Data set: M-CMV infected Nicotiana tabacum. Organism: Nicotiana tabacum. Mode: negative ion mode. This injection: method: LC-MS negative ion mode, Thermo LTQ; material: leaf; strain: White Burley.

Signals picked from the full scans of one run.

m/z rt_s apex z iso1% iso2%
590.4 305 8.2e2 - - -
566.5 305 7.7e2 - - -
285.4 306 6.1e3 - - -
593.5 306 4.0e3 - - -
340.3 306 3.3e3 - - -
397.1 306 3.0e3 - - -
594.4 306 2.5e3 1 48 -
286.5 306 2.2e3 - - -
440.5 306 2.0e3 - - -
181.1 306 1.8e3 - - -
690.4 306 1.6e3 - - -
862.0 306 1.0e3 - - -
779.3 306 9.8e2 - - -
728.5 306 9.2e2 - - -
545.3 306 5.2e3 1 47 -
791.5 306 2.3e3 - - -
637.6 306 2.2e3 1 55 -
408.4 306 1.4e3 - - -
835.3 306 1.3e3 - - -
832.1 306 1.0e3 - - -
860.2 306 1.0e3 - - -
871.4 306 8.9e2 - - -
434.5 306 7.7e2 - - -
194.1 307 6.7e3 - - -
364.6 307 3.2e3 - - -
195.1 307 2.1e3 - - -
535.2 307 1.1e3 - - -
565.7 307 9.6e2 - - -
572.6 307 8.3e2 - - -
752.5 307 8.3e2 - - -
501.3 307 6.9e3 1 28 -
757.4 307 3.4e3 - - -
338.3 307 1.9e3 - - -
795.5 307 1.6e3 - - -
603.4 307 1.5e3 - - -
480.5 307 1.2e3 - - -
793.5 307 1.2e3 - - -
674.7 307 9.4e2 - - -
609.5 307 5.9e3 1 29 -
323.4 307 4.9e3 - - -
584.8 307 4.7e3 - - -
586.5 307 3.9e3 - - -
823.3 307 3.1e3 - - -
237.2 307 3.0e3 - - -
521.4 307 2.7e3 - - -
376.4 307 2.5e3 - - -
819.2 307 2.4e3 - - -
625.3 307 2.4e3 - - -
588.4 307 2.1e3 - - -
160.3 307 1.8e3 - - -
510.4 307 1.5e3 - - -
653.5 307 1.4e3 - - -
767.4 307 1.3e3 - - -
839.3 307 8.8e2 - - -
885.8 308 3.6e3 - - -
587.4 308 2.7e3 - - -
373.4 308 2.6e3 - - -
206.4 308 2.1e3 - - -
336.5 308 1.5e3 - - -
504.5 308 1.4e3 - - -
774.6 308 1.4e3 - - -
400.2 308 1.3e3 - - -
694.8 308 1.3e3 - - -
773.5 308 1.1e3 - - -
917.5 308 7.6e2 - - -
619.3 308 2.6e3 - - -
215.3 308 2.2e3 - - -
669.4 308 1.7e3 - - -
585.4 308 1.7e3 - - -
575.5 308 1.2e3 - - -
306.4 309 5.5e3 - - -
288.4 309 3.4e3 1 29 -
697.1 309 1.4e3 - - -
240.3 309 1.0e3 - - -
249.2 309 5.1e3 - - -
449.4 309 4.0e3 - - -
373.1 309 2.5e3 - - -
654.6 309 1.4e3 - - -
640.6 309 1.1e3 - - -
742.5 309 7.6e2 - - -
453.4 310 4.5e3 1 39 -
527.2 310 4.0e3 1 34 -
895.6 310 8.7e2 - - -
778.6 310 8.5e2 - - -
106.3 310 2.8e3 - - -
356.4 310 2.4e3 - - -
350.6 310 2.3e3 - - -
364.6 310 1.7e3 - - -
533.4 310 1.5e3 - - -
424.4 310 1.5e3 - - -
743.5 310 1.4e3 - - -
642.7 310 1.0e3 - - -
682.7 310 9.8e2 - - -
500.6 310 9.3e2 - - -
798.4 310 9.0e2 - - -
381.4 311 6.5e3 - - -
337.4 311 3.3e3 - - -
630.7 311 2.4e3 - - -
390.4 311 1.6e3 - - -
547.5 311 1.6e3 - - -
476.5 311 1.4e3 - - -
755.5 311 1.3e3 - - -
380.4 311 1.3e3 - - -
462.4 311 1.3e3 - - -
717.4 311 1.0e3 - - -
556.5 311 1.0e3 - - -
647.5 311 1.0e3 - - -
719.3 311 9.0e2 - - -
957.3 311 8.5e2 - - -
523.4 311 2.1e3 - - -
543.5 311 1.7e3 - - -
689.4 311 1.6e3 - - -
362.3 311 1.5e3 - - -
660.5 311 1.3e3 - - -
351.3 312 6.0e3 - - -
912.8 312 5.2e3 - - -
264.3 312 4.5e3 - - -
461.4 312 2.1e3 - - -
690.7 312 1.9e3 - - -
592.5 312 1.6e3 - - -
715.4 312 1.6e3 - - -
555.5 312 1.5e3 - - -
539.4 312 1.5e3 - - -
655.5 312 1.4e3 - - -
937.2 312 1.4e3 - - -
599.5 312 1.1e3 - - -
520.7 312 1.1e3 - - -
567.5 312 1.1e3 - - -
304.4 312 9.3e2 - - -
302.4 312 9.3e2 - - -
634.5 312 6.0e3 - - -
921.5 312 3.7e3 1 55 -
455.4 312 3.7e3 - - -
361.2 312 3.4e3 - - -
627.4 312 3.1e3 - - -
382.5 312 2.7e3 - - -
290.4 312 2.3e3 - - -
503.4 312 2.2e3 - - -
696.8 312 2.2e3 - - -
849.4 312 1.8e3 - - -
708.6 312 1.3e3 - - -
822.4 312 1.1e3 - - -
395.4 313 6.6e3 - - -
635.2 313 4.9e3 1 39 -
193.2 313 4.6e3 - - -
697.6 313 3.8e3 - - -
396.4 313 3.4e3 - - -
695.6 313 2.8e3 - - -
471.4 313 2.1e3 - - -
490.6 313 1.6e3 - - -
871.4 313 1.6e3 - - -
806.4 313 1.4e3 - - -
442.6 313 1.4e3 - - -
478.4 313 1.3e3 - - -
496.5 313 1.2e3 - - -
662.5 313 1.1e3 - - -
958.4 313 9.5e2 - - -
369.4 313 4.5e3 - - -
401.3 313 4.4e3 1 39 -
370.5 313 2.3e3 - - -
589.3 313 2.1e3 - - -
758.8 313 2.1e3 - - -
761.0 313 2.0e3 - - -
757.5 313 1.7e3 - - -
811.6 313 1.4e3 - - -
565.3 313 1.1e3 - - -
799.3 313 1.1e3 - - -
422.4 313 1.1e3 - - -
287.4 314 6.4e3 - - -
709.6 314 6.2e3 - - -
648.8 314 2.7e3 - - -
862.4 314 2.1e3 1 59 -
939.2 314 1.7e3 - - -
650.2 314 1.5e3 - - -
549.5 314 1.3e3 - - -
195.2 314 1.2e3 - - -
535.5 314 1.2e3 - - -
711.6 314 6.9e3 1 47 -
596.4 314 5.9e3 - - -
513.5 314 4.3e3 - - -
479.3 314 3.6e3 1 40 -
229.2 314 3.4e3 - - -
379.3 314 2.9e3 - - -
409.4 314 2.9e3 - - -
684.4 314 2.8e3 - - -
221.4 314 2.5e3 - - -
939.7 314 2.1e3 - - -
642.2 314 1.9e3 - - -
511.4 314 1.2e3 - - -
488.5 314 1.2e3 - - -
96.3 314 1.1e3 - - -
399.3 315 6.1e3 - - -
469.5 315 4.7e3 1 47 -
551.3 315 3.9e3 - - -
783.6 315 3.7e3 - - -
666.8 315 3.5e3 - - -
550.6 315 3.5e3 - - -
400.5 315 3.2e3 - - -
873.4 315 2.9e3 - - -
659.6 315 2.6e3 - - -
489.5 315 2.4e3 - - -
254.5 315 2.1e3 - - -
439.4 315 1.9e3 - - -
376.3 315 1.9e3 - - -
643.3 315 1.5e3 - - -
607.6 315 1.5e3 - - -
721.6 315 1.4e3 - - -
558.5 315 1.2e3 - - -
641.4 315 1.2e3 - - -
582.3 315 1.1e3 - - -
615.5 315 9.7e2 - - -
955.5 315 9.1e2 - - -
698.7 315 4.2e3 - - -
450.4 315 2.0e3 - - -
368.4 315 1.5e3 - - -
723.6 315 1.4e3 - - -
756.6 315 1.3e3 - - -
553.4 315 1.2e3 - - -
426.4 315 1.0e3 - - -
272.4 316 3.1e3 - - -
371.3 316 3.0e3 - - -
374.2 316 1.4e3 - - -
745.4 316 1.4e3 - - -
591.0 316 3.0e3 - - -
886.4 316 2.7e3 - - -
465.4 316 2.6e3 - - -
394.4 316 2.1e3 - - -
823.5 316 2.0e3 - - -
421.3 316 1.7e3 - - -
563.5 316 1.5e3 - - -
566.5 316 1.5e3 - - -
637.7 316 1.4e3 - - -
752.6 316 1.3e3 - - -
508.4 316 1.3e3 - - -
606.7 316 1.1e3 - - -
355.3 316 7.1e3 - - -
384.7 316 6.6e3 - - -
833.7 316 5.9e3 - - -
415.3 316 5.4e3 - - -
308.4 316 3.2e3 - - -
416.4 316 3.1e3 - - -
817.9 316 2.3e3 - - -
128.1 316 2.1e3 - - -
228.4 316 1.9e3 - - -
390.4 316 1.5e3 - - -
856.6 316 1.3e3 - - -
603.5 316 9.4e2 - - -
287.4 317 4.8e3 - - -
725.5 317 4.6e3 1 55 -
515.5 317 2.0e3 - - -
871.1 317 1.9e3 - - -
514.5 317 1.8e3 - - -
797.5 317 1.6e3 - - -
286.4 317 1.5e3 - - -
885.2 317 1.4e3 - - -
307.3 317 7.2e3 - - -
361.3 317 7.0e3 1 35 -
611.5 317 3.2e3 - - -
233.3 317 3.0e3 - - -
960.4 317 2.7e3 - - -
562.8 317 2.1e3 - - -
940.8 317 2.0e3 - - -
614.6 317 1.7e3 - - -
477.5 317 1.7e3 - - -
693.0 317 1.1e3 - - -
924.9 317 1.1e3 - - -
365.3 318 6.6e3 - - -
358.4 318 4.0e3 - - -
363.3 318 2.4e3 - - -
693.5 318 2.0e3 - - -
868.6 318 1.4e3 - - -
156.3 318 9.7e2 - - -
899.6 318 4.0e3 - - -
675.5 318 2.8e3 - - -
625.3 318 2.3e3 - - -
583.7 318 1.9e3 - - -
686.5 318 1.3e3 - - -
732.5 318 1.2e3 - - -
700.4 318 1.2e3 - - -
397.5 319 6.1e3 - - -
225.2 319 5.3e3 - - -
680.9 319 5.3e3 1 51 -
352.5 319 5.1e3 - - -
499.4 319 4.4e3 - - -
657.4 319 3.7e3 - - -
742.7 319 2.1e3 - - -
875.5 319 2.0e3 - - -
806.4 319 1.8e3 - - -
740.6 319 1.7e3 - - -
903.8 319 1.7e3 - - -
947.4 319 4.3e3 - - -
886.8 319 3.9e3 - - -
413.3 319 2.9e3 - - -
704.9 319 2.9e3 - - -
584.2 319 2.5e3 - - -
702.5 319 2.4e3 - - -
815.7 319 2.2e3 - - -
391.4 319 2.1e3 - - -
874.5 319 2.0e3 - - -
872.8 319 2.0e3 - - -
368.5 319 1.9e3 - - -
665.6 319 1.8e3 - - -
893.5 319 1.8e3 - - -
839.6 319 1.7e3 - - -
486.5 319 1.6e3 - - -
182.2 319 1.5e3 - - -
289.3 319 1.5e3 - - -
891.7 319 1.2e3 - - -
707.1 319 1.1e3 - - -
653.6 320 5.2e3 - - -
335.4 320 4.5e3 - - -
844.8 320 4.4e3 - - -
111.3 320 3.9e3 - - -
813.7 320 3.9e3 - - -
597.7 320 3.8e3 - - -
393.3 320 3.7e3 - - -
525.5 320 3.3e3 - - -
428.5 320 3.1e3 - - -
943.4 320 3.0e3 - - -
861.4 320 2.8e3 - - -
816.8 320 2.6e3 - - -
526.7 320 2.4e3 - - -
394.5 320 2.1e3 - - -
520.6 320 1.9e3 - - -
692.4 320 1.5e3 - - -
632.6 320 1.4e3 - - -
855.8 320 1.4e3 - - -
728.6 320 1.3e3 - - -
250.4 320 6.5e3 - - -
469.5 320 4.0e3 1 36 -
305.3 320 2.7e3 - - -
549.6 320 1.6e3 - - -
624.7 320 1.6e3 - - -
384.4 320 1.4e3 - - -
539.4 320 6.4e3 - - -
211.2 320 4.7e3 - - -
540.5 320 4.3e3 - - -
599.3 320 3.6e3 - - -
778.8 320 3.1e3 - - -
871.7 320 2.8e3 - - -
887.8 320 2.6e3 - - -
306.5 320 2.3e3 - - -
901.7 320 2.3e3 - - -
451.4 320 2.0e3 - - -
221.2 320 9.0e2 - - -
527.5 321 6.9e3 1 36 -
743.1 321 6.6e3 1 41 -
748.7 321 4.8e3 - - -
585.5 321 3.2e3 - - -
621.4 321 2.8e3 - - -
458.6 321 2.2e3 - - -
867.5 321 1.9e3 - - -
490.6 321 1.7e3 - - -
884.6 321 1.6e3 - - -
881.6 321 1.5e3 - - -
466.7 321 1.4e3 - - -
395.2 321 6.0e3 - - -
647.8 321 6.0e3 - - -
375.3 321 5.9e3 - - -
372.4 321 5.6e3 - - -
989.8 321 5.3e3 - - -
474.4 321 5.1e3 - - -
858.8 321 5.0e3 - - -
644.4 321 4.7e3 - - -
604.6 321 4.5e3 1 45 -
756.6 321 2.8e3 - - -
863.6 321 2.8e3 - - -
919.7 321 2.2e3 - - -
583.8 321 1.4e3 - - -
323.4 322 6.3e3 - - -
775.4 322 5.7e3 - - -
411.5 322 4.5e3 - - -
242.4 322 3.6e3 - - -
429.4 322 3.1e3 - - -
682.7 322 3.0e3 - - -
817.9 322 2.5e3 - - -
853.5 322 1.5e3 - - -
492.8 322 1.3e3 - - -
562.4 322 1.1e3 - - -
846.4 322 4.5e3 - - -
698.7 322 3.8e3 - - -
342.5 322 3.5e3 - - -
715.6 322 3.4e3 - - -
662.8 322 2.3e3 - - -
781.6 322 2.2e3 - - -
865.5 322 1.9e3 - - -
650.4 322 1.8e3 - - -
223.2 322 1.8e3 - - -
651.6 322 1.8e3 - - -
961.4 322 1.8e3 - - -
419.4 323 6.4e3 - - -
721.7 323 5.7e3 - - -
819.3 323 5.3e3 - - -
320.5 323 5.2e3 - - -
959.3 323 4.7e3 - - -
392.4 323 2.2e3 - - -
754.6 323 2.0e3 - - -
888.6 323 2.0e3 - - -
967.6 323 1.8e3 - - -
856.6 323 1.6e3 - - -
